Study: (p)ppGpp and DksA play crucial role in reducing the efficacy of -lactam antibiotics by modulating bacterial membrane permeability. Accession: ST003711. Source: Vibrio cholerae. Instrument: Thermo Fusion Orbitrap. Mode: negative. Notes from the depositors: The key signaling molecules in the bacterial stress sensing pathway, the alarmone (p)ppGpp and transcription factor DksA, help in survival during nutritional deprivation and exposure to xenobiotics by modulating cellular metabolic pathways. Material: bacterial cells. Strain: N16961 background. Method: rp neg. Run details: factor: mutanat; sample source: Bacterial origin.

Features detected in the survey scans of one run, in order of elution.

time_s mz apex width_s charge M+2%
370 433.837 5.3e3 124 - -
370 656.886 3.9e3 23 - -
370 177.040 3.8e3 27 - -
370 198.936 3.7e3 78 - -
370 236.999 3.3e3 14 - -
370 413.881 3.3e3 9 - -
370 199.887 2.8e3 16 - -
370 198.923 2.8e3 11 - -
371 222.950 4.4e3 9 - -
371 317.952 4.0e3 12 - -
371 243.947 3.2e3 14 - -
373 169.992 2.4e4 7 - -
373 225.927 9.0e3 199 - -
373 302.991 4.1e3 64 - -
373 367.004 3.6e3 11 - -
373 181.947 3.0e3 11 - -
375 96.960 3.0e4 87 - -
375 427.220 9.7e3 11 - -
375 298.888 5.1e3 50 - -
375 159.982 4.1e3 27 - -
375 235.909 3.5e3 46 - -
375 498.916 3.5e3 44 - -
377 130.944 3.6e4 14 - -
377 598.663 6.5e3 7 - -
377 174.828 5.9e3 34 - -
377 201.077 5.5e3 21 - -
377 678.096 4.4e3 19 - -
377 284.925 3.9e3 21 - -
377 219.863 3.4e3 18 - -
377 141.868 3.1e3 7 - -
377 299.924 2.7e3 18 - -
379 132.868 2.0e4 80 - -
379 447.919 4.4e3 14 - -
379 127.001 4.2e3 23 - -
379 228.903 4.0e3 60 - -
379 254.990 3.7e3 14 - -
379 124.040 3.7e3 23 - -
379 307.856 3.4e3 27 - -
380 507.876 4.8e3 69 - -
380 248.887 4.1e3 12 - -
380 396.921 3.2e3 18 - -
380 74.025 2.9e3 12 - -
380 233.004 2.9e3 12 - -
382 456.879 4.4e3 25 - -
382 553.875 3.3e3 25 - -
382 617.225 3.1e3 27 - -
384 134.047 2.8e4 19 - -
384 114.990 7.7e3 23 - -
384 616.862 3.1e3 12 - -
384 117.919 2.7e3 18 - -
386 135.031 4.1e3 39 - -
386 206.922 3.6e3 21 - -
387 327.859 6.3e3 126 - -
387 174.829 5.8e3 32 - -
387 136.863 5.5e3 21 - -
387 127.076 5.2e3 27 - -
387 130.979 4.4e3 19 - -
387 718.856 3.3e3 14 - -
387 125.024 3.1e3 12 - -
389 832.077 1.1e4 7 - -
389 229.937 5.8e3 158 - -
389 435.906 4.8e3 57 - -
389 267.010 4.3e3 83 - -
389 224.909 4.0e3 11 - -
389 321.904 3.4e3 35 - -
389 622.878 3.3e3 12 - -
389 379.922 3.3e3 21 - -
389 185.911 2.9e3 16 - -
391 146.983 4.8e3 19 - -
391 112.971 2.7e3 16 - -
393 121.944 2.8e4 151 - -
393 114.990 8.5e3 43 - -
393 456.862 4.4e3 35 - -
393 286.996 4.2e3 14 - -
393 164.947 3.4e3 16 - -
393 198.932 3.2e3 12 - -
393 455.864 2.5e3 21 - -
394 91.014 1.4e4 32 - -
394 358.199 1.1e4 7 - -
394 438.874 5.0e3 83 - -
394 193.035 4.7e3 71 - -
394 249.964 4.5e3 131 - -
394 409.006 4.1e3 23 - -
394 73.029 4.0e3 30 - -
394 184.950 4.0e3 19 - -
394 365.849 3.5e3 106 - -
394 159.986 3.2e3 28 - -
394 143.108 3.0e3 28 - -
396 153.019 1.3e4 7 - -
396 90.773 6.9e3 30 - -
396 349.912 5.8e3 145 - -
396 91.055 5.6e3 11 - -
396 203.886 3.1e3 11 - -
396 169.051 2.8e3 18 - -
398 332.162 1.1e4 7 - -
398 124.040 4.3e3 19 - -
398 589.842 3.8e3 21 - -
398 181.947 2.6e3 12 - -
400 163.040 1.7e4 16 - -
400 136.910 5.7e3 44 - -
400 475.837 3.9e3 9 - -
400 163.929 3.3e3 12 - -
400 673.876 3.1e3 14 - -
402 507.876 4.8e3 51 - -
402 428.872 3.7e3 28 - -
403 128.959 2.8e4 271 - -
403 311.159 1.4e4 7 - -
403 280.938 7.2e3 103 - -
403 401.853 4.4e3 69 - -
403 269.212 3.8e3 32 - -
403 315.878 3.8e3 28 - -
403 88.012 3.2e3 12 - -
405 159.066 2.6e4 16 - -
405 141.056 2.4e4 27 - -
405 219.952 7.1e3 147 - -
405 279.867 3.5e3 23 - -
405 383.865 3.4e3 19 - -
405 151.040 2.7e3 14 - -
407 536.884 4.6e3 85 - -
407 135.031 4.2e3 43 - -
407 128.950 3.1e3 18 - -
407 239.988 2.7e3 14 - -
409 390.204 2.9e4 7 - -
409 576.864 5.6e3 28 - -
409 188.998 5.5e3 82 - -
409 544.862 5.2e3 14 - -
409 232.935 4.6e3 99 - -
409 284.925 4.2e3 35 - -
409 615.844 3.3e3 18 - -
409 439.086 3.3e3 14 - -
410 184.950 4.0e3 14 - -
410 209.834 3.9e3 27 - -
412 134.047 2.8e4 179 - -
412 208.937 1.7e4 191 - -
412 209.067 6.8e3 202 - -
412 221.004 4.4e3 7 - -
412 90.953 2.6e3 14 - -
414 112.999 1.3e4 28 - -
414 91.235 7.7e3 11 - -
414 113.061 6.3e3 144 - -
414 181.977 5.4e3 32 - -
414 365.889 3.2e3 19 - -
414 233.004 3.2e3 25 - -
414 525.867 3.2e3 19 - -
414 269.838 3.1e3 16 - -
414 289.902 2.7e3 12 - -
414 496.859 2.7e3 25 - -
416 413.205 1.5e4 11 - -
416 344.183 1.0e4 14 - -
416 162.999 1.0e4 158 - -
416 172.941 3.3e3 37 - -
416 153.056 2.9e3 11 - -
416 101.941 2.8e3 21 - -
416 169.051 2.8e3 28 - -
418 154.014 1.7e4 27 - -
418 90.996 1.3e4 23 - -
418 334.997 5.8e3 76 - -
418 200.998 4.8e3 51 - -
418 177.040 4.1e3 19 - -
418 230.900 3.8e3 23 - -
418 150.999 3.6e3 12 - -
418 369.902 3.3e3 18 - -
418 201.113 3.1e3 11 - -
419 162.940 5.5e3 188 - -
419 68.996 4.7e3 19 - -
419 193.952 3.2e3 58 - -
421 358.181 5.1e3 11 - -
421 316.875 5.0e3 80 - -
421 656.886 4.4e3 28 - -
421 111.009 4.0e3 12 - -
421 398.887 3.6e3 11 - -
421 201.077 3.1e3 25 - -
423 91.014 1.8e4 18 - -
423 172.832 6.0e3 170 - -
423 155.071 5.5e3 66 - -
423 321.905 3.1e3 14 - -
425 165.019 2.9e4 11 - -
425 146.983 4.6e3 11 - -
425 456.879 4.1e3 30 - -
425 387.877 3.7e3 25 - -
425 199.061 3.5e3 18 - -
426 168.989 2.6e4 99 - -
426 172.830 1.3e4 287 - -
426 88.988 4.0e3 35 - -
426 217.952 3.8e3 19 - -
428 330.204 1.9e4 12 - -
428 400.910 7.8e3 131 - -
428 146.987 5.6e3 94 - -
428 174.829 5.2e3 25 - -
428 330.899 4.1e3 25 - -
428 218.964 3.6e3 44 - -
430 207.012 2.8e4 11 - -
430 401.241 2.7e4 7 - -
430 90.993 1.6e4 66 - -
430 595.859 4.2e3 30 - -
430 524.849 2.6e3 23 - -
432 140.986 1.7e4 292 - -
432 212.979 1.2e4 105 - -
432 91.235 5.3e3 41 - -
432 191.855 4.8e3 30 - -
432 475.837 3.1e3 18 - -
433 448.168 1.7e4 9 - -
433 173.118 4.3e3 27 - -
433 159.986 3.6e3 23 - -
433 152.997 3.1e3 16 - -
435 131.071 3.7e4 12 - -
435 154.974 2.7e4 156 - -
435 204.957 8.9e3 124 - -
435 174.829 5.9e3 7 - -
435 399.010 4.7e3 11 - -
435 78.959 4.3e3 53 - -
435 303.896 3.8e3 19 - -
437 143.071 1.2e4 268 - -
437 136.910 4.1e3 12 - -
437 229.937 3.9e3 39 - -
437 644.851 3.7e3 21 - -
439 170.833 2.6e4 113 - -
439 233.155 1.3e4 301 - -
439 167.035 1.1e4 11 - -
439 176.960 4.9e3 223 - -
439 429.236 4.2e3 16 - -
439 209.834 3.5e3 16 - -
441 187.061 7.1e3 7 - -
441 90.773 6.1e3 12 - -
441 364.939 4.6e3 37 - -
441 388.874 3.4e3 23 - -
442 147.970 5.5e3 89 - -
442 182.897 4.2e3 19 - -
442 211.915 4.0e3 14 - -
442 432.866 3.4e3 28 - -
442 615.845 3.0e3 9 - -
444 884.510 1.7e4 5 1 -
444 251.060 5.9e3 7 - -
444 267.010 5.5e3 74 - -
444 553.875 4.8e3 55 - -
444 230.900 4.4e3 19 - -
444 425.878 4.0e3 19 - -
444 200.920 3.9e3 43 - -
446 172.098 2.0e4 7 - -
446 328.224 9.9e3 9 - -
446 830.379 7.3e3 14 - -
446 355.004 5.9e3 14 - -
446 200.998 5.5e3 23 - -
446 156.930 3.7e3 28 - -
446 155.035 3.5e3 19 - -
446 141.019 3.2e3 19 - -
448 712.843 3.3e4 5 - -
448 186.114 1.9e4 7 - -
448 91.012 1.0e4 18 - -
448 462.879 7.9e3 114 - -
448 530.867 7.7e3 124 - -
448 126.979 4.7e3 92 - -
448 438.874 3.6e3 30 - -
448 617.228 3.1e3 16 - -
449 457.880 5.7e3 9 - -
449 598.854 4.7e3 74 - -
449 324.881 4.1e3 9 - -
449 163.929 3.9e3 16 - -
451 227.967 6.0e3 34 - -
451 464.879 4.4e3 19 - -
453 411.881 1.0e4 98 - -
453 198.932 5.3e3 19 - -
453 237.036 4.3e3 19 - -
453 222.950 4.2e3 46 - -
453 281.005 4.0e3 21 - -
453 150.999 3.4e3 21 - -
455 228.994 1.2e4 71 - -
455 188.998 1.1e4 69 - -
455 179.035 9.8e3 27 - -
455 485.887 5.6e3 76 - -
455 548.874 5.2e3 110 - -
455 273.996 4.1e3 11 - -
455 279.867 3.8e3 19 - -
455 181.977 3.8e3 9 - -
455 114.019 3.6e3 14 - -
456 412.899 8.9e3 105 - -
456 127.001 4.1e3 27 - -
456 449.856 4.0e3 12 - -
456 456.862 4.0e3 25 - -
458 229.156 3.1e4 7 - -
458 236.979 6.2e3 19 - -
458 254.939 4.4e3 23 - -
458 159.982 3.6e3 16 - -
458 339.878 3.4e3 25 - -
458 151.040 3.2e3 21 - -
460 112.999 1.4e4 122 - -
460 175.959 1.3e4 252 - -
460 264.992 6.4e3 19 - -
460 547.857 4.4e3 131 - -
462 387.115 7.2e3 83 - -
462 233.861 5.0e3 81 - -
462 182.897 3.4e3 14 - -
464 164.035 1.3e4 7 - -
464 90.994 7.3e3 18 - -
464 387.877 5.5e3 30 - -
464 201.889 4.3e3 35 - -
464 492.899 4.2e3 14 - -
465 282.941 1.0e4 133 - -
465 222.984 5.7e3 60 - -
465 174.829 5.6e3 25 - -
465 260.005 5.6e3 74 - -
465 663.848 5.5e3 18 - -
467 182.989 3.2e4 62 - -
467 358.199 1.8e4 7 - -
467 91.014 1.8e4 27 - -
467 195.064 1.6e4 7 - -
467 219.031 1.4e4 11 - -
467 304.914 1.2e4 115 - -
467 90.996 1.1e4 25 - -
467 285.001 1.1e4 69 - -
467 199.043 7.8e3 11 - -
467 233.002 7.3e3 30 - -
467 245.984 6.8e3 57 - -
467 146.983 6.7e3 39 - -
467 367.919 6.2e3 161 - -
467 372.994 4.2e3 18 - -
467 325.053 4.0e3 18 - -
467 364.939 3.1e3 9 - -
469 138.020 3.1e4 11 - -
469 514.325 3.0e4 5 - -
469 171.103 5.7e3 197 - -
469 186.982 5.5e3 25 - -
469 200.997 5.1e3 14 - -
469 224.979 4.5e3 18 - -
471 157.087 1.2e4 19 - -
471 284.981 8.0e3 32 - -
471 234.912 5.4e3 82 - -
471 566.903 5.0e3 27 - -
471 432.866 4.7e3 14 - -
472 192.959 8.1e3 117 - -
472 317.952 6.1e3 57 - -
472 321.904 5.0e3 21 - -
472 277.991 4.8e3 19 - -
472 389.892 4.2e3 14 - -
474 286.996 2.3e4 67 - -
474 90.993 1.4e4 37 - -
474 172.832 6.0e3 18 - -
474 346.997 5.2e3 21 - -
474 402.985 4.6e3 16 - -
476 127.076 1.5e4 9 - -
476 196.984 1.0e4 55 - -
476 242.990 8.6e3 53 - -
476 224.999 7.1e3 39 - -
476 343.979 6.2e3 43 - -
476 343.894 6.1e3 237 - -
476 261.000 4.2e3 21 - -
478 199.000 1.9e4 21 - -
478 191.014 1.0e4 57 - -
478 599.871 1.0e4 89 - -
478 172.868 5.1e3 27 - -
478 229.108 4.5e3 12 - -
480 269.103 2.9e4 7 - -
480 408.887 1.0e4 71 - -
480 468.897 6.8e3 82 - -
480 417.900 5.7e3 131 - -
480 325.988 5.3e3 51 - -
480 272.912 5.0e3 16 - -
480 215.014 4.9e3 19 - -
480 135.031 3.8e3 12 - -
481 211.000 2.4e4 78 - -
481 178.949 8.6e3 206 - -
481 227.093 8.3e3 16 - -
481 292.011 7.5e3 59 - -
481 444.891 5.9e3 73 - -
481 382.999 4.8e3 18 - -
481 500.853 4.4e3 9 - -
483 223.020 1.8e4 51 - -
483 292.006 1.3e4 73 - -
483 172.958 6.8e3 131 - -
483 230.900 6.4e3 34 - -
483 243.947 5.2e3 97 - -
485 216.993 1.6e4 16 - -
485 231.944 1.5e4 231 - -
485 152.997 1.3e4 21 - -
485 173.003 1.1e4 46 - -
485 166.924 9.9e3 220 - -
485 249.905 6.8e3 159 - -
485 479.869 6.3e3 140 - -
487 485.204 3.1e4 9 - -
487 153.056 1.8e4 7 - -
487 221.004 1.5e4 28 - -
487 289.012 1.1e4 53 - -
487 370.887 6.5e3 87 - -
487 205.029 5.7e3 62 - -
487 146.983 5.7e3 14 - -
487 159.103 5.5e3 11 - -
487 137.035 5.1e3 20 - -
487 260.980 4.8e3 14 - -
488 183.005 1.9e4 11 - -
488 193.009 8.3e3 48 - -
488 329.007 6.7e3 44 - -
488 102.949 6.1e3 16 - -
488 236.999 6.0e3 48 - -
488 278.990 5.9e3 14 - -
488 361.969 5.3e3 27 - -
488 90.773 5.1e3 21 - -
488 316.875 4.7e3 37 - -
490 294.982 2.0e4 9 - -
490 297.134 1.8e4 11 - -
490 317.007 1.2e4 64 - -
